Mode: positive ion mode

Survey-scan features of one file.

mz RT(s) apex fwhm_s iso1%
429.237 515 4.8e3 4 28
148.086 515 4.2e3 71 -
149.023 516 9.5e3 2 -
261.130 517 6.1e3 3 -
788.558 519 4.7e3 2 41
248.055 519 3.9e3 140 -
234.040 520 1.6e4 153 -
754.534 520 1.0e4 14 38
217.104 520 5.4e3 10 -
459.301 520 5.9e3 3 -
788.616 521 3.8e3 7 -
166.103 521 4.8e3 24 -
550.630 522 6.6e3 5 45
732.552 523 2.5e4 15 38
321.316 526 4.0e3 4 24
312.326 530 8.5e3 5 22
520.509 535 2.0e4 7 33
560.500 535 9.2e3 7 31
229.142 538 4.4e3 3 -
304.303 540 3.1e4 3 -
280.099 540 6.3e3 1 -
167.995 540 5.9e3 1 -
780.549 541 2.7e4 45 -
220.023 541 5.0e3 135 -
229.139 541 4.9e3 4 -
149.931 543 1.4e4 62 -
166.106 544 3.9e3 2 -
217.104 549 4.4e3 1 -
229.142 550 4.4e3 3 -
147.931 552 1.3e4 65 -
166.106 554 4.4e3 2 -
229.139 565 5.3e3 7 -
429.373 567 1.5e4 3 31
209.204 570 1.9e4 3 -
280.098 570 6.9e3 2 -
310.314 570 6.4e3 2 -
167.994 570 4.9e3 1 -
375.211 570 4.8e3 1 -
270.051 570 4.1e3 2 -
405.260 571 8.2e3 45 -
166.105 571 6.0e3 49 -
806.565 571 4.3e3 28 -
569.378 573 3.8e3 2 -
109.075 584 4.5e3 172 -
217.104 588 7.7e3 23 -
229.142 597 6.7e3 3 -
209.203 600 1.9e4 1 -
312.328 600 8.3e3 2 -
393.212 600 7.6e3 2 -
280.099 600 6.6e3 2 -
310.313 600 6.6e3 2 -
141.000 600 6.3e3 2 -
375.211 600 3.8e3 2 -
229.139 602 7.2e3 3 -
217.104 602 8.4e3 37 -
229.142 602 7.3e3 12 -
123.091 602 1.0e4 146 -
125.084 602 1.7e4 171 -
532.385 602 6.9e3 41 -
786.599 605 1.2e4 21 -
229.139 606 7.0e3 2 -
149.081 607 4.2e3 116 -
808.581 609 1.3e4 19 -
787.603 609 5.3e3 21 77
558.485 609 6.1e3 4 36
518.493 609 5.0e3 5 34
430.378 613 4.7e3 5 26
429.372 613 5.9e3 5 -
405.260 614 9.3e3 18 -
229.142 615 6.9e3 2 -
194.151 616 5.8e3 2 -
229.139 627 6.5e3 13 -
194.152 628 6.9e3 8 -
284.297 630 1.7e4 2 -
216.924 630 1.3e4 2 -
312.328 630 9.2e3 3 -
141.000 630 7.6e3 1 -
393.211 630 6.8e3 2 -
280.099 630 6.8e3 2 -
111.091 630 1.0e4 85 8
138.101 630 5.8e3 144 -
150.102 630 5.0e3 148 -
97.075 631 5.4e3 5 -
194.152 634 6.3e3 3 12
234.040 634 5.7e3 3 13
121.964 635 1.0e4 2 -
229.142 635 8.1e3 3 -
437.194 635 5.1e3 5 24
669.418 635 2.2e4 2 32
118.121 635 1.9e4 6 -
106.059 635 1.8e4 1 -
361.235 635 1.5e4 2 -
359.239 635 1.2e4 2 -
713.444 635 9.9e3 2 -
166.106 635 9.6e3 7 -
149.931 635 9.1e3 2 -
185.114 635 6.2e3 4 -
123.963 635 5.1e3 2 -
326.876 635 5.0e3 3 16
218.148 635 4.9e3 4 -
254.138 635 4.8e3 2 -
165.112 635 2.2e4 1 -
158.963 635 2.2e4 3 -
217.104 635 1.0e4 3 -
148.086 635 8.0e3 3 -
189.112 635 5.0e3 3 -
463.219 635 4.6e3 2 -
479.248 635 3.9e3 2 -
204.123 635 3.6e3 3 -
783.072 636 3.2e4 1 -
261.130 636 2.7e4 2 -
900.565 636 2.6e4 1 -
666.483 636 2.6e4 2 -
305.157 636 2.4e4 2 -
823.533 636 1.7e4 2 -
524.273 636 1.6e4 1 -
802.536 636 1.6e4 1 -
828.552 636 1.5e4 3 -
918.542 636 1.4e4 3 -
864.507 636 5.7e3 2 -
764.547 636 3.1e4 3 45
775.545 636 2.5e4 2 -
816.581 636 1.8e4 2 -
860.613 636 1.3e4 3 54
721.474 636 1.2e4 2 -
797.512 636 9.9e3 2 -
309.088 636 7.1e3 1 -
791.559 636 2.8e4 2 -
751.050 636 2.6e4 1 -
232.927 636 2.4e4 2 -
761.083 636 2.3e4 2 -
198.939 636 2.1e4 2 -
793.069 636 2.0e4 1 43
464.748 636 2.0e4 2 57
494.810 636 2.0e4 1 -
842.521 636 1.8e4 2 42
728.523 636 1.4e4 2 -
830.561 636 1.0e4 2 -
805.076 636 1.0e4 2 -
858.595 636 8.1e3 2 -
868.538 636 6.7e3 2 -
775.047 636 6.2e3 2 -
755.037 636 5.3e3 1 -
781.062 636 5.1e3 2 -
599.502 636 3.6e3 4 -
319.193 636 3.1e4 2 15
391.776 636 2.9e4 2 70
321.208 636 2.8e4 2 -
603.534 636 2.7e4 3 32
717.586 636 2.5e4 2 -
838.629 636 2.5e4 2 31
385.753 636 2.4e4 2 36
403.753 636 2.3e4 3 43
424.777 636 2.3e4 2 45
426.319 636 2.2e4 2 49
773.610 636 1.7e4 2 -
386.761 636 1.6e4 2 42
463.739 636 1.6e4 2 49
392.775 636 1.6e4 1 -
764.059 636 1.6e4 2 -
795.601 636 1.6e4 2 -
380.267 636 1.5e4 2 47
425.783 636 1.5e4 2 -
404.784 636 1.5e4 2 -
605.550 636 1.5e4 3 38
361.273 636 1.5e4 2 -
477.755 636 1.4e4 2 39
702.540 636 1.4e4 2 -
383.787 636 1.3e4 2 59
743.589 636 1.3e4 1 -
729.583 636 1.3e4 2 -
405.786 636 1.3e4 2 -
611.541 636 1.3e4 2 50
507.368 636 1.2e4 2 -
730.583 636 1.2e4 2 -
339.220 636 1.2e4 2 -
336.219 636 1.1e4 2 -
700.526 636 1.1e4 2 58
394.748 636 1.1e4 3 61
364.261 636 1.0e4 2 -
736.586 636 8.7e3 2 -
490.810 636 8.7e3 2 -
806.084 636 8.5e3 1 -
391.273 636 8.3e3 3 -
414.791 636 8.2e3 1 -
422.227 636 7.8e3 3 -
497.196 636 7.6e3 2 -
422.726 636 7.6e3 2 -
530.322 636 7.5e3 3 -
331.843 636 7.5e3 9 -
346.260 636 7.5e3 2 -
784.063 636 7.4e3 1 -
461.800 636 6.9e3 2 -
738.526 636 6.9e3 3 -
797.622 636 6.9e3 2 -
759.056 636 6.9e3 1 -
788.043 636 6.3e3 2 -
416.789 636 6.2e3 3 70
788.897 636 6.1e3 1 -
777.060 636 6.0e3 1 -
